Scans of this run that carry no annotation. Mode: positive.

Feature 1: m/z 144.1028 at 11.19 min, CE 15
"Ion m/z","int %"
"104.1519","40"
"105.9553","100"
"144.0990","57"

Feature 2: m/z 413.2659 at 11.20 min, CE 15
"Ion m/z","int %"
"132.1075","100"
"167.0050","93"
"196.0336","90"
"201.1402","38"
"226.8208","60"
"261.1454","43"
"355.8033","69"
"391.1935","43"
"413.2655","43"

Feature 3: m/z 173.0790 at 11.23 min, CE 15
"Ion m/z","int %"
"106.0652","95"
"121.0889","45"
"134.0997","62"
"148.1150","52"
"156.0820","100"

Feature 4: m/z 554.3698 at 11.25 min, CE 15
"Ion m/z","int %"
"417.0982","38"
"419.2556","33"
"439.2790","49"
"554.3700","100"

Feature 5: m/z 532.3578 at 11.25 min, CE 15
"Ion m/z","int %"
"167.1823","8"
"186.8447","14"
"281.0555","9"
"477.1545","11"
"532.3564","100"

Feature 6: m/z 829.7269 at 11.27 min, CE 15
"Ion m/z","int %"
"130.1732","11"
"218.0293","12"
"266.0098","11"
"295.3511","16"
"423.7519","13"
"573.4857","17"
"573.5007","23"
"574.4801","16"
"627.6595","17"
"673.4685","19"
"704.7354","12"
"794.3833","13"
"822.8005","14"
"829.7277","100"

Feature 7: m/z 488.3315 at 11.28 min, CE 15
"Ion m/z","int %"
"128.9563","22"
"284.0901","23"
"298.9680","30"
"304.1865","49"
"334.9052","26"
"342.9158","27"
"355.1549","42"
"368.8557","26"
"407.7305","22"
"426.0428","23"
"469.9531","52"
"471.9365","22"
"488.3242","53"
"488.3338","100"

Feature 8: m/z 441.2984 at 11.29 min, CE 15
"Ion m/z","int %"
"174.0117","17"
"315.1628","20"
"344.3113","27"
"406.2538","20"
"441.2957","100"

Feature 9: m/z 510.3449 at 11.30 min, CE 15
"Ion m/z","int %"
"202.9451","100"
"328.3501","71"
"334.2847","83"
"371.6955","92"
"376.2288","62"
"428.8359","96"
"459.3604","83"
"469.3209","75"

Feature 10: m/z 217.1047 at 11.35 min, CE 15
"Ion m/z","int %"
"118.8367","72"
"120.0832","51"
"146.0733","49"
"149.0861","85"
"163.1329","67"
"170.1265","62"
"173.0938","51"
"175.1002","51"
"178.8859","46"
"194.0683","59"
"198.7757","56"
"199.0654","100"
"200.2287","49"
"217.1076","95"

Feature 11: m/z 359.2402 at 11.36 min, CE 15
"Ion m/z","int %"
"140.0986","4"
"146.0951","3"
"172.0692","5"
"341.1695","5"
"343.1627","7"
"348.7808","3"
"356.2011","6"
"359.2391","100"

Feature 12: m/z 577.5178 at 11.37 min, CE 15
"Ion m/z","int %"
"121.1000","11"
"151.1480","11"
"167.8280","14"
"176.1081","12"
"264.2662","18"
"265.2596","11"
"267.2696","16"
"318.0920","21"
"375.9570","16"
"456.3367","18"
"481.0694","11"
"495.6960","18"
"561.3707","11"
"577.5211","100"

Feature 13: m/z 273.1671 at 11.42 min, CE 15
"Ion m/z","int %"
"108.0809","34"
"136.0863","22"
"167.9967","17"
"172.0710","41"
"185.1203","16"
"197.1339","26"
"197.9325","28"
"201.0430","24"
"219.8591","18"
"233.1206","25"
"273.1654","100"

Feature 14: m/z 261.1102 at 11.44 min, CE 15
"Ion m/z","int %"
"122.0600","78"
"123.0777","100"
"145.0852","50"
"151.1225","91"
"161.0938","45"
"163.1334","48"
"165.1046","60"
"173.0863","76"
"185.1117","52"
"188.1194","60"
"212.1051","64"
"236.2090","55"

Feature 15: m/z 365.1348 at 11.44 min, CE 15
"Ion m/z","int %"
"159.0311","100"
"238.1270","54"
"275.1194","79"
"365.1356","89"

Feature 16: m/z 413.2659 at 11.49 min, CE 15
"Ion m/z","int %"
"120.0568","37"
"176.1168","38"
"179.1034","23"
"199.8991","100"
"298.3220","22"
"316.1840","64"
"334.0816","26"
"346.1785","22"
"413.2608","82"

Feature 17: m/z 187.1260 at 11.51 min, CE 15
"Ion m/z","int %"
"121.0864","31"
"144.0811","36"
"145.0798","29"
"146.0972","100"
"161.1079","33"
"172.0853","49"

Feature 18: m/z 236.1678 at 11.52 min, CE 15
"Ion m/z","int %"
"134.0367","100"
"176.1187","89"
"182.0953","89"
"195.0039","89"
"221.2069","95"
"236.1668","100"

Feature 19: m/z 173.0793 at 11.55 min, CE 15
"Ion m/z","int %"
"118.0716","44"
"131.0874","100"
"132.0812","53"
"133.0781","50"
"134.0719","50"
"158.0817","88"
"161.0717","53"

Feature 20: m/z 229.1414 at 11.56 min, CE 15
"Ion m/z","int %"
"117.0525","25"
"131.0560","100"
"131.0750","48"
"134.0935","29"
"146.0972","38"
"160.0867","24"
"186.1294","86"
"188.0955","27"
"192.1516","38"
"211.0549","38"
"213.1166","38"

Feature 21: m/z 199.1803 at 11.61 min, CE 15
"Ion m/z","int %"
"130.0356","40"
"130.0668","100"
"130.9389","65"
"142.0657","38"
"157.0807","38"
"158.0669","38"
"160.0832","70"
"173.1032","40"
"174.0999","38"
"180.0058","45"
"181.1144","77"
"183.1023","73"

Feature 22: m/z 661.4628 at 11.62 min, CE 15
"Ion m/z","int %"
"109.0996","5"
"196.8824","4"
"373.2234","4"
"379.3452","5"
"405.2155","8"
"405.2220","10"
"406.2312","7"
"437.2263","10"
"439.1981","5"
"467.3657","5"
"480.6738","5"
"490.3496","8"
"594.5309","5"
"661.4636","100"

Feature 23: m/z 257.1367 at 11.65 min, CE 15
"Ion m/z","int %"
"108.0681","48"
"120.0563","56"
"120.0790","100"
"149.1349","46"
"166.0666","86"
"186.1283","62"
"194.0948","40"
"200.1267","30"
"215.1300","32"
"242.2562","38"
"257.1349","34"

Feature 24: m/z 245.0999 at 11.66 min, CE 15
"Ion m/z","int %"
"124.0879","97"
"125.0895","81"
"134.0725","47"
"136.0838","53"
"146.0871","100"
"204.0794","59"
"219.0914","53"

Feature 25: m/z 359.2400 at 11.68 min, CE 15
"Ion m/z","int %"
"112.9847","11"
"219.7446","9"
"250.2695","8"
"252.2697","10"
"262.3214","9"
"267.7089","17"
"318.7853","9"
"333.0989","9"
"336.8798","11"
"339.4207","8"
"340.0249","12"
"350.2026","13"
"356.0551","9"
"359.2404","100"

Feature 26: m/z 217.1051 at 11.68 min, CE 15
"Ion m/z","int %"
"117.8733","89"
"144.0826","46"
"147.0662","56"
"147.0919","60"
"147.1077","43"
"158.0991","100"
"199.0814","89"
"202.1208","66"
"207.8612","46"

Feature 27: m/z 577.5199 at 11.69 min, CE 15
"Ion m/z","int %"
"110.0080","5"
"121.1045","7"
"147.1184","22"
"181.0811","14"
"239.2449","5"
"240.9002","7"
"247.2411","6"
"307.9949","5"
"313.2729","6"
"350.8878","7"
"390.2299","7"
"475.4080","10"
"536.8972","5"
"577.5195","100"

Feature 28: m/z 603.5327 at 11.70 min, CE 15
"Ion m/z","int %"
"107.0864","15"
"109.1019","20"
"122.1034","39"
"168.0609","19"
"293.2888","20"
"330.1442","23"
"410.3775","36"
"471.2408","21"
"510.8058","26"
"523.3578","28"
"531.5115","18"
"555.6535","24"
"603.5317","100"
"603.5399","46"

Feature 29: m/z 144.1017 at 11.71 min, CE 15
"Ion m/z","int %"
"103.0563","31"
"144.1048","100"

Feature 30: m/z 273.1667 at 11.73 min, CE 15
"Ion m/z","int %"
"102.0890","45"
"112.1403","38"
"130.8848","34"
"156.1373","50"
"158.0379","57"
"166.8635","45"
"172.9092","45"
"211.8209","39"
"230.1377","100"
"235.1471","73"
"263.7758","41"
"265.2802","79"
"269.1785","64"
"273.1657","61"

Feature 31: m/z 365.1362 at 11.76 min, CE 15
"Ion m/z","int %"
"103.0541","25"
"169.0455","30"
"209.7608","53"
"225.1477","31"
"273.1797","47"
"307.7571","53"
"328.8493","32"
"365.1389","100"

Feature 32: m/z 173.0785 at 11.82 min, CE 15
"Ion m/z","int %"
"101.0413","41"
"104.8939","41"
"144.0817","59"
"145.0931","65"
"146.0775","41"
"148.0789","100"

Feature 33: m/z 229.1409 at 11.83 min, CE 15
"Ion m/z","int %"
"116.0500","38"
"120.0788","20"
"131.0571","23"
"134.0745","20"
"135.0797","17"
"148.0874","97"
"159.0950","78"
"161.0855","17"
"173.1500","20"
"186.1304","47"
"190.1259","19"
"201.0469","24"
"203.0912","27"
"229.1447","100"

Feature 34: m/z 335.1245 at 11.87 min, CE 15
"Ion m/z","int %"
"110.0834","60"
"140.0279","69"
"177.8233","53"
"178.0334","60"
"195.1044","47"
"219.0929","56"
"222.2188","62"
"236.0593","47"
"256.7718","78"
"260.2592","49"
"264.1990","100"
"300.0500","78"
"318.1647","60"
"321.1564","84"

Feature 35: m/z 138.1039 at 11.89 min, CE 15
"Ion m/z","int %"
"109.0748","41"
"115.2318","30"
"122.0966","41"
"127.0946","100"

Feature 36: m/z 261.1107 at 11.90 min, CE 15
"Ion m/z","int %"
"129.0732","42"
"135.1036","100"
"147.0916","58"
"161.1176","65"
"173.1045","97"
"177.1249","37"
"178.0780","43"
"187.0733","37"
"203.1442","42"
"221.1313","48"

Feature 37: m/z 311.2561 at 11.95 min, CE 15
"Ion m/z","int %"
"156.0740","55"
"157.0788","42"
"209.0965","100"
"296.1507","50"

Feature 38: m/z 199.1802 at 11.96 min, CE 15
"Ion m/z","int %"
"115.0560","45"
"131.0609","49"
"164.0994","45"
"168.0779","100"
"170.0956","49"
"181.0911","78"
"183.0935","54"
"184.1092","81"

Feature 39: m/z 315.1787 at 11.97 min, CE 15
"Ion m/z","int %"
"172.1135","30"
"274.1793","14"
"315.1789","100"

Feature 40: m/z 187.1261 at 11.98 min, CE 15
"Ion m/z","int %"
"100.8858","38"
"116.0509","43"
"132.0632","32"
"132.0670","59"
"147.8904","95"
"148.1005","64"
"155.0244","100"
"158.0992","40"

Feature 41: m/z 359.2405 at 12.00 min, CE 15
"Ion m/z","int %"
"122.1082","7"
"123.0896","7"
"124.8844","13"
"143.9113","8"
"153.9732","8"
"199.0811","9"
"236.0824","7"
"245.1192","12"
"253.0454","14"
"291.9749","9"
"305.2841","14"
"322.0992","7"
"333.9233","10"
"359.2414","100"

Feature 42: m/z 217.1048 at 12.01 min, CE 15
"Ion m/z","int %"
"132.9649","61"
"135.0936","100"
"176.0845","68"
"202.1033","54"
"213.8767","75"
"217.1040","86"

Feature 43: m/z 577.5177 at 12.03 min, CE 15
"Ion m/z","int %"
"107.0886","6"
"121.1009","5"
"135.1168","13"
"225.0015","5"
"225.2473","4"
"352.7322","5"
"366.7030","12"
"374.0473","12"
"450.0033","25"
"465.1468","10"
"470.1240","7"
"503.4925","11"
"517.3394","11"
"577.5189","100"

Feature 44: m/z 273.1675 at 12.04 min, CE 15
"Ion m/z","int %"
"105.0929","17"
"106.0662","23"
"119.0710","14"
"180.0816","32"
"214.1262","41"
"230.1456","17"
"273.1698","100"

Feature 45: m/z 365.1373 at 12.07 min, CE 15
"Ion m/z","int %"
"123.0423","29"
"319.2968","16"
"324.0357","25"
"365.1324","100"

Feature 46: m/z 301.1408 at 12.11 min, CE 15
"Ion m/z","int %"
"160.0982","93"
"176.1178","100"
"255.1506","66"
"297.0587","72"
"297.1643","76"

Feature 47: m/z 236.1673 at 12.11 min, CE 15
"Ion m/z","int %"
"115.0923","40"
"130.0648","27"
"146.1000","100"
"167.0741","87"
"169.0763","29"
"179.0872","60"
"180.1156","44"
"186.1046","37"

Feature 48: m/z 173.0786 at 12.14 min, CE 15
"Ion m/z","int %"
"117.0586","55"
"134.0948","100"
"135.1035","70"
"149.0821","51"
"160.0884","34"
"161.0938","55"
"173.0777","36"

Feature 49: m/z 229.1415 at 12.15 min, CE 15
"Ion m/z","int %"
"108.0556","89"
"118.0632","51"
"143.0835","62"
"148.0907","51"
"156.9323","57"
"172.0820","73"
"173.0863","51"
"174.1242","63"
"174.1305","66"
"188.1165","100"
"190.0959","46"
"199.0474","54"
"199.0981","49"
"229.1426","60"

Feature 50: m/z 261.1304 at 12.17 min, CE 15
"Ion m/z","int %"
"105.0692","25"
"120.0808","35"
"135.0964","26"
"146.0610","25"
"159.0931","26"
"175.0973","33"
"190.1424","58"
"200.1304","26"
"231.1633","100"

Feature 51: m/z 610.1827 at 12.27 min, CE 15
"Ion m/z","int %"
"147.0672","38"
"149.0481","14"
"221.0836","57"
"222.0829","12"
"266.9984","75"
"268.0042","19"
"281.0456","13"
"281.0535","18"
"355.0712","100"
"356.0667","40"
"356.0742","14"
"357.0677","29"
"358.0667","14"
"400.9820","27"

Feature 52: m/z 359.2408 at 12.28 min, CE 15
"Ion m/z","int %"
"160.1291","6"
"164.9810","9"
"185.1162","4"
"279.9433","4"
"296.2529","5"
"317.2067","8"
"346.2859","4"
"359.2392","100"

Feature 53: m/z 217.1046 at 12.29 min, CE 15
"Ion m/z","int %"
"122.1250","100"
"132.0911","43"
"158.0793","49"
"190.0690","74"

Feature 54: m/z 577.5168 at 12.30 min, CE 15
"Ion m/z","int %"
"107.0836","7"
"113.9783","7"
"221.0844","6"
"257.8527","6"
"265.2535","16"
"328.1700","12"
"358.2394","9"
"371.1624","23"
"450.6953","13"
"519.4363","6"
"522.3482","6"
"527.4778","7"
"577.5156","100"

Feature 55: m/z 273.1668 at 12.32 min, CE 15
"Ion m/z","int %"
"124.0770","13"
"127.0772","15"
"160.9817","12"
"186.8462","11"
"202.0554","15"
"204.9894","20"
"206.1300","24"
"212.9827","16"
"224.1565","14"
"226.9022","17"
"228.1219","17"
"233.0300","14"
"243.1296","33"
"273.1674","100"

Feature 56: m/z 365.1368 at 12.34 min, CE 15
"Ion m/z","int %"
"158.1003","49"
"222.1034","63"
"310.1965","53"
"324.9891","66"
"365.1393","100"

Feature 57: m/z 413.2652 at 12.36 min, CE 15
"Ion m/z","int %"
"162.8846","31"
"214.0109","48"
"229.1761","46"
"242.1033","33"
"281.1405","33"
"328.9639","69"
"358.3115","44"
"374.2369","67"
"413.2607","100"

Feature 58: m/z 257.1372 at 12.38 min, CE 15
"Ion m/z","int %"
"107.0613","33"
"120.0831","52"
"124.9747","34"
"134.8629","36"
"138.0600","56"
"140.0151","33"
"140.0461","67"
"144.9424","50"
"149.8756","72"
"156.0839","35"
"165.0835","100"
"187.1343","38"
"211.0517","31"
"217.0488","38"

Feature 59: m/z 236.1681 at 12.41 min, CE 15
"Ion m/z","int %"
"105.0694","63"
"114.0628","51"
"148.0511","56"
"170.8760","42"
"196.0916","74"
"198.2239","44"
"205.0833","72"
"219.1579","100"

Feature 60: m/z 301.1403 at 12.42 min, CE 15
"Ion m/z","int %"
"175.1058","42"
"189.0917","48"
"191.1137","27"
"235.0969","67"
"255.1555","100"
"275.1141","33"
"301.1405","42"

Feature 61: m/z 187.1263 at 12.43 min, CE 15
"Ion m/z","int %"
"108.0650","81"
"147.0883","47"
"148.0869","44"
"149.0948","53"
"150.1042","100"
"158.0691","56"
"172.1249","59"

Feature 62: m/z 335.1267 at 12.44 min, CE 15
"Ion m/z","int %"
"216.1395","100"
"227.1400","69"
"235.0966","72"
"236.1030","81"
"290.1677","66"

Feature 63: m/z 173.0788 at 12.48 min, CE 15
"Ion m/z","int %"
"122.0710","71"
"122.0888","39"
"130.0668","100"
"145.0887","39"
"158.0458","52"

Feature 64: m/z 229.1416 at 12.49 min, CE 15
"Ion m/z","int %"
"144.0807","54"
"145.0744","69"
"148.0916","57"
"149.0856","51"
"150.1004","71"
"158.0959","46"
"159.1037","74"
"162.1023","71"
"172.1110","69"
"179.0730","69"
"201.1181","100"
"229.1396","63"

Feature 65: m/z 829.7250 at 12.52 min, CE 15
"Ion m/z","int %"
"128.1141","11"
"327.2221","21"
"333.2345","14"
"353.6996","11"
"474.7736","10"
"545.4531","20"
"563.4862","10"
"573.4429","18"
"573.4852","15"
"587.5019","10"
"606.0216","11"
"729.8736","12"
"757.6151","10"
"829.7131","100"

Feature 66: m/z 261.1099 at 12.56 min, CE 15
"Ion m/z","int %"
"105.0717","100"
"162.1028","63"
"163.1254","46"
"164.1067","46"
"175.1235","98"
"187.1283","49"
"216.0807","37"
"217.1081","39"
"220.1196","90"

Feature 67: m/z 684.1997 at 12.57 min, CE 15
"Ion m/z","int %"
"165.9030","22"
"207.0300","41"
"221.0829","12"
"225.0478","17"
"267.0016","16"
"341.0166","100"
"341.3132","11"
"355.0681","62"
"358.0697","12"
"359.0319","12"
"429.0881","54"
"431.0834","39"
"431.8047","13"
"684.2028","35"

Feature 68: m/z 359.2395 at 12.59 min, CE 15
"Ion m/z","int %"
"109.9229","8"
"122.1246","6"
"149.1958","6"
"190.1571","9"
"223.7490","10"
"241.1094","10"
"241.8431","7"
"306.8488","6"
"322.0213","12"
"340.3100","6"
"344.2497","8"
"349.9088","12"
"353.2019","6"
"359.2384","100"

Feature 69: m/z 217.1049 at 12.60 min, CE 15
"Ion m/z","int %"
"106.0642","48"
"135.1038","44"
"158.0719","44"
"159.0915","78"
"162.0661","51"
"162.1040","37"
"171.0495","54"
"173.0804","37"
"173.1044","63"
"175.0977","100"
"184.0675","37"
"187.1223","48"
"192.1484","34"
"201.0687","41"

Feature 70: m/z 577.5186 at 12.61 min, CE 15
"Ion m/z","int %"
"115.9199","22"
"122.1018","40"
"133.8829","79"
"169.1612","46"
"191.1832","48"
"327.9712","20"
"357.3632","26"
"401.9781","25"
"407.3532","29"
"499.5383","74"
"501.9194","38"
"551.3001","63"
"567.1431","30"
"577.5146","100"

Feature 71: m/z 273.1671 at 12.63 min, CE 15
"Ion m/z","int %"
"143.0729","54"
"162.0872","46"
"180.0783","65"
"180.0877","100"
"187.0987","65"
"190.1562","57"
"202.1626","97"
"213.1101","49"
"213.1189","43"
"216.1134","95"
"230.1897","54"
"254.2511","62"
"273.1659","64"
"273.1710","71"

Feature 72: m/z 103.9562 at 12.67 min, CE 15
"Ion m/z","int %"
"100.1877","100"

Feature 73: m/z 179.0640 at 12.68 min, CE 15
"Ion m/z","int %"
"115.0331","100"
"136.0234","61"
"137.0846","43"
"148.0996","63"
"163.0329","22"
"179.0643","25"

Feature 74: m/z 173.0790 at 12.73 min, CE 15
"Ion m/z","int %"
"103.0542","47"
"106.0621","100"
"117.0560","97"
"118.0632","82"
"131.0837","41"
"135.0938","65"
"136.0991","62"
"144.0825","47"
"148.0775","56"
"159.0854","65"

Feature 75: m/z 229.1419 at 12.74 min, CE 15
"Ion m/z","int %"
"107.0603","39"
"118.0652","37"
"120.0568","100"
"132.0840","31"
"136.0935","37"
"148.0866","57"
"171.0810","41"
"174.1255","75"
"187.1014","53"
"187.1197","47"
"189.1098","63"
"190.1141","41"
"203.1163","51"
"212.1222","75"

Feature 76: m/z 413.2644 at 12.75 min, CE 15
"Ion m/z","int %"
"105.0699","44"
"189.0203","62"
"258.9461","47"
"268.2354","100"
"270.2254","59"
"289.0796","79"
"298.2445","47"
"302.1410","47"
"356.1353","41"
"371.1641","44"
"372.1684","68"
"374.1208","71"

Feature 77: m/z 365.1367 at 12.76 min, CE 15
"Ion m/z","int %"
"119.0841","58"
"157.0995","54"
"168.1776","33"
"222.0917","40"
"222.1322","33"
"281.0977","100"
"299.7481","29"
"338.1921","29"
"358.0089","52"
"365.1369","33"

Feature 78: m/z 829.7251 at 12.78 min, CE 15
"Ion m/z","int %"
"201.8195","17"
"242.9007","9"
"253.8536","7"
"281.0537","9"
"402.4734","8"
"407.8915","8"
"540.7487","9"
"551.5078","11"
"591.1696","13"
"638.3500","7"
"696.0061","15"
"715.6376","11"
"780.6589","8"
"829.7233","100"

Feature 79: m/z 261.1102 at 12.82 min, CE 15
"Ion m/z","int %"
"109.0654","38"
"132.1049","49"
"145.1012","100"
"163.1197","55"
"173.1167","43"
"174.1283","30"
"176.1467","62"
"190.0698","53"
"192.1686","32"
"219.1519","40"
"245.1172","51"

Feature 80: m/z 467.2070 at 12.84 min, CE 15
"Ion m/z","int %"
"107.8716","100"
"207.8469","55"
"298.7855","87"
"305.6863","55"
"311.0884","77"
"354.1933","64"
"361.9807","60"
"378.8175","55"
"381.1854","79"
"399.0325","100"
"432.4454","60"
"444.9044","57"
"445.4952","92"
"450.6909","64"

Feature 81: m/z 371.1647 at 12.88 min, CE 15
"Ion m/z","int %"
"184.1566","50"
"255.2368","50"
"281.0513","47"
"284.2655","47"
"319.3484","100"

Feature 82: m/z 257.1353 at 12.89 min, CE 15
"Ion m/z","int %"
"107.0581","28"
"136.1144","50"
"141.0685","100"
"158.0693","40"
"158.0839","74"
"173.1073","40"
"215.1121","56"
"217.1225","34"
"219.1411","44"
"234.7497","62"
"240.2688","66"
"245.1259","28"
"257.1362","48"

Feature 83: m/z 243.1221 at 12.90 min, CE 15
"Ion m/z","int %"
"124.0869","100"
"149.0821","33"
"155.0608","35"
"157.0871","26"
"162.0995","35"
"170.0833","70"
"186.0925","48"
"201.0917","48"
"202.1592","28"
"203.1228","35"
"204.1394","30"
"226.1292","33"
"227.0918","41"

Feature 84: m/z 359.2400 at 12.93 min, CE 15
"Ion m/z","int %"
"117.0727","4"
"133.0241","5"
"176.2155","5"
"290.8200","6"
"310.0677","3"
"314.7787","4"
"321.2452","4"
"339.9838","3"
"345.1982","4"
"359.2417","100"

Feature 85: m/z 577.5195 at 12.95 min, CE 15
"Ion m/z","int %"
"109.0997","20"
"119.0865","11"
"147.0822","14"
"149.1346","11"
"207.0217","25"
"247.2462","12"
"328.8843","7"
"358.0622","9"
"418.2609","14"
"499.3523","8"
"515.4456","18"
"577.5183","100"

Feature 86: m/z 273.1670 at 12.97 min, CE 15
"Ion m/z","int %"
"115.0590","33"
"126.0299","30"
"131.1139","73"
"149.0221","30"
"153.0524","30"
"160.0939","63"
"161.0873","38"
"172.0766","42"
"192.9261","28"
"203.1537","80"
"217.1464","27"
"246.8094","53"
"270.0458","45"
"273.1652","100"

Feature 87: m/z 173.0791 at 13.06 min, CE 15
"Ion m/z","int %"
"116.0533","43"
"120.0832","34"
"138.1491","100"
"138.8872","23"

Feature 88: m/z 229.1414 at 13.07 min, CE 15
"Ion m/z","int %"
"107.0593","49"
"147.0822","43"
"148.0883","100"
"158.0964","47"
"163.0617","30"
"172.0860","51"
"173.0989","40"
"180.0824","28"
"185.1100","94"
"189.0639","43"
"192.0773","49"
"198.0913","32"

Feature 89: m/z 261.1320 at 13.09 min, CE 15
"Ion m/z","int %"
"135.0545","45"
"161.0918","52"
"249.1123","48"
"261.1310","100"

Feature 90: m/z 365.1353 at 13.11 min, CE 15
"Ion m/z","int %"
"117.1365","36"
"125.1336","34"
"145.0544","100"
"182.9900","44"
"208.8471","37"
"210.0669","34"
"239.9295","56"
"261.0465","36"
"294.9373","36"
"317.1578","45"
"327.2401","36"
"340.2011","51"
"354.9272","45"
"355.8974","36"

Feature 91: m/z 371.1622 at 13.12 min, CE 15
"Ion m/z","int %"
"107.1151","91"
"157.8091","91"
"233.1150","68"
"266.9983","100"
"283.1481","68"
"309.9481","77"
"338.7632","68"
"343.9786","68"
"367.8550","91"

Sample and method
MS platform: Waters SYNAPT G2-S
